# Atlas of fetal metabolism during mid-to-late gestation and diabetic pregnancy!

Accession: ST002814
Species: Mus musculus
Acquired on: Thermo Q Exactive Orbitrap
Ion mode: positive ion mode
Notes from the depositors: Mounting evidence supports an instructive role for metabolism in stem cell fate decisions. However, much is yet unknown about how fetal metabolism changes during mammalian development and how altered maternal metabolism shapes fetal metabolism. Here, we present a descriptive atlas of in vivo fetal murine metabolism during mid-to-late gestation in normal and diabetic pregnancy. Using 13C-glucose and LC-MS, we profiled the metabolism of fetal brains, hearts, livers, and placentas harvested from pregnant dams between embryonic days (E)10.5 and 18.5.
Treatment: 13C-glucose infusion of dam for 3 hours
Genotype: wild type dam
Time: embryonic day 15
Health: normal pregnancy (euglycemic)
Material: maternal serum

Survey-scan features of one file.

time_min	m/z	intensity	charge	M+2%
3.91	212.0839	7.7e4	-	-
3.91	210.0495	7.1e4	-	-
3.91	300.1732	6.9e4	-	-
3.91	276.1947	6.3e4	-	-
3.91	419.2038	5.1e4	-	-
3.91	170.0918	5.0e4	-	-
3.91	447.3568	5.0e4	-	-
3.91	244.0625	4.7e4	-	-
3.91	120.0453	4.6e4	-	-
3.91	215.0936	4.1e4	-	-
3.91	77.0383	3.7e4	-	-
3.91	195.0873	3.2e4	-	-
3.91	237.1953	2.9e4	-	-
3.91	163.0419	2.6e4	-	-
3.91	314.1584	2.6e4	-	-
3.91	165.1130	2.5e4	-	-
3.91	236.1117	2.0e4	-	-
3.91	132.0489	1.6e4	-	-
3.97	166.0930	2.9e5	-	-
3.97	298.1133	2.4e5	1	-
3.97	166.0915	1.9e5	-	-
3.97	404.2162	1.7e5	1	-
3.97	167.0829	1.5e5	-	-
3.97	166.0552	1.3e5	-	-
3.97	212.1752	9.4e4	-	-
3.97	214.0983	8.2e4	-	-
3.97	211.1274	7.2e4	-	-
3.97	114.0499	6.7e4	-	-
3.97	158.1701	6.2e4	-	-
3.97	276.1429	5.8e4	-	-
3.97	190.0856	5.8e4	-	-
3.97	152.0372	5.5e4	-	-
3.97	338.0854	5.4e4	-	-
3.97	158.0961	5.3e4	-	-
3.97	472.1794	4.2e4	-	-
3.97	336.1907	4.1e4	-	-
3.97	652.3738	3.9e4	-	-
3.97	228.1951	3.8e4	-	-
3.97	212.0726	3.6e4	-	-
3.97	245.0759	3.5e4	-	-
3.97	107.0490	3.5e4	-	-
3.97	327.1540	3.2e4	-	-
3.97	401.0761	3.2e4	-	-
3.97	207.1122	3.0e4	-	-
3.97	147.1124	3.0e4	-	-
3.97	339.0889	2.9e4	-	-
3.97	91.0538	2.8e4	-	-
3.97	324.1274	2.5e4	-	-
3.97	193.1329	2.4e4	-	-
3.97	163.0530	2.3e4	-	-
3.97	189.1129	2.2e4	-	-
3.97	106.0863	1.5e4	-	-
4.02	166.0632	3.5e5	1	6
4.02	166.1062	2.2e5	1	-
4.02	301.1380	1.3e5	-	-
4.02	166.0574	1.2e5	-	-
4.02	212.1278	1.0e5	-	-
4.02	166.0996	1.0e5	-	-
4.02	212.0623	8.5e4	-	-
4.02	138.0545	7.0e4	-	-
4.02	212.1046	7.0e4	-	-
4.02	413.1220	6.4e4	-	-
4.02	213.0936	5.8e4	-	-
4.02	313.1743	4.7e4	-	-
4.02	200.0912	4.3e4	-	-
4.02	120.0672	3.7e4	-	-
4.02	183.0679	3.7e4	-	-
4.02	478.1445	3.6e4	-	-
4.02	247.0913	3.4e4	-	-
4.02	382.1984	3.0e4	-	-
4.02	156.0649	3.0e4	-	-
4.02	184.1172	2.9e4	-	-
4.02	212.0524	2.9e4	-	-
4.02	392.1796	2.4e4	-	-
4.02	356.1521	2.2e4	-	-
4.02	154.0438	2.2e4	-	-
4.02	241.0420	2.2e4	-	-
4.02	248.0630	2.0e4	-	-
4.02	201.0861	2.0e4	-	-
4.07	302.1584	9.9e4	-	-
4.07	258.0800	9.3e4	-	-
4.07	298.1655	8.9e4	-	-
4.07	446.2168	8.4e4	-	-
4.07	212.0139	8.1e4	-	-
4.07	281.1390	7.5e4	-	-
4.07	114.0738	6.0e4	-	-
4.07	117.1021	5.7e4	-	-
4.07	159.0621	5.2e4	-	-
4.07	400.1754	4.6e4	-	-
4.07	406.1316	4.2e4	-	-
4.07	114.0837	3.0e4	-	-
4.07	178.0856	2.7e4	-	-
4.07	137.1230	2.2e4	-	-
4.12	119.0701	2.1e5	-	-
4.12	252.1239	1.7e5	1	-
4.12	101.0598	6.2e4	-	-
4.12	402.1912	6.1e4	-	-
4.12	237.1130	5.4e4	-	-
4.12	252.0527	4.6e4	-	-
4.12	383.2159	4.3e4	-	-
4.12	255.1338	4.2e4	-	-
4.12	241.1060	4.2e4	-	-
4.12	175.0705	4.0e4	-	-
4.12	251.1270	3.6e4	-	-
4.17	250.1036	3.0e5	-	-
4.17	254.1394	1.7e5	1	-
4.17	208.0980	8.3e4	1	-
4.17	166.0764	7.0e4	-	-
4.17	227.1380	7.0e4	-	-
4.17	88.0539	6.6e4	-	-
4.17	88.0669	6.3e4	-	-
4.17	210.1136	5.9e4	-	-
4.17	362.1191	5.4e4	-	-
4.17	253.1430	4.8e4	-	-
4.17	224.1132	4.7e4	-	-
4.17	137.0380	4.6e4	-	-
4.17	211.1079	3.9e4	-	-
4.17	137.0502	3.3e4	-	-
4.17	269.0733	3.2e4	-	-
4.17	271.1389	2.9e4	-	-
4.17	212.0808	2.6e4	-	-
4.22	137.0625	1.3e5	-	-
4.22	262.1639	1.1e5	1	-
4.22	137.0885	9.9e4	-	-
4.22	137.0398	8.2e4	-	-
4.22	368.2069	7.7e4	-	-
4.22	412.2329	5.6e4	-	-
4.22	129.1021	3.6e4	-	-
4.22	398.2197	3.3e4	-	-
4.22	252.1431	2.3e4	-	-
4.22	100.1122	2.0e4	-	-
4.27	343.1882	3.0e5	1	8
4.27	212.1114	2.5e5	-	-
4.27	268.1743	1.6e5	-	-
4.27	138.0425	1.5e5	-	-
4.27	194.0475	7.3e4	-	-
4.27	470.2382	6.6e4	-	-
4.27	312.1459	5.7e4	-	-
4.27	154.0719	4.7e4	-	-
4.27	366.1912	4.6e4	-	-
4.27	476.2041	4.6e4	-	-
4.27	263.1954	4.4e4	-	-
4.27	122.0810	4.3e4	-	-
4.27	372.1473	3.7e4	-	-
4.27	350.1429	3.5e4	-	-
4.27	203.0808	3.1e4	-	-
4.27	299.1256	2.6e4	-	-
4.27	330.0583	2.4e4	-	-
4.27	164.0370	2.1e4	-	-
4.27	115.1228	2.0e4	-	-
4.32	232.1283	2.6e5	1	-
4.32	370.2321	2.1e5	1	-
4.32	144.0551	1.2e5	-	-
4.32	326.1795	1.1e5	-	-
4.32	118.0498	1.0e5	-	-
4.32	197.1126	1.0e5	-	-
4.32	137.0288	9.4e4	-	-
4.32	144.0968	9.3e4	-	-
4.32	144.1074	9.0e4	-	-
4.32	137.0025	8.6e4	-	-
4.32	312.1098	8.3e4	-	-
4.32	215.1018	6.7e4	-	-
4.32	413.3717	5.6e4	-	-
4.32	297.1795	4.7e4	-	-
4.32	269.1361	4.6e4	-	-
4.32	219.1692	4.6e4	-	-
4.32	293.1693	4.5e4	-	-
4.32	263.1592	4.2e4	-	-
4.32	144.1127	3.7e4	-	-
4.32	325.1418	3.4e4	-	-
4.32	137.0558	3.1e4	-	-
4.32	140.0702	3.1e4	-	-
4.32	176.0652	2.7e4	-	-
4.32	133.0790	2.2e4	-	-
4.32	86.0754	2.2e4	-	-
4.32	244.1170	2.1e4	-	-
4.32	438.1950	2.0e4	-	-
4.37	132.0964	3.4e5	-	-
4.37	133.0988	1.9e5	-	-
4.37	132.0802	1.6e5	-	-
4.37	132.1224	1.6e5	-	-
4.37	204.0931	1.5e5	-	-
4.37	345.1291	1.4e5	-	-
4.37	221.0912	1.3e5	-	-
4.37	273.0831	9.2e4	-	-
4.37	144.0955	8.9e4	-	-
4.37	168.0762	8.8e4	-	-
4.37	192.0647	8.7e4	-	-
4.37	267.1328	8.5e4	-	-
4.37	200.1752	7.1e4	-	-
4.37	307.1500	7.0e4	-	-
4.37	146.1056	5.0e4	-	-
4.37	204.0810	4.8e4	-	-
4.37	258.0938	4.0e4	-	-
4.37	231.1071	3.7e4	-	-
4.37	268.1201	3.6e4	-	-
4.37	144.0772	3.4e4	-	-
4.37	144.0891	3.4e4	-	-
4.37	311.0389	3.0e4	-	-
4.37	268.1870	2.8e4	-	-
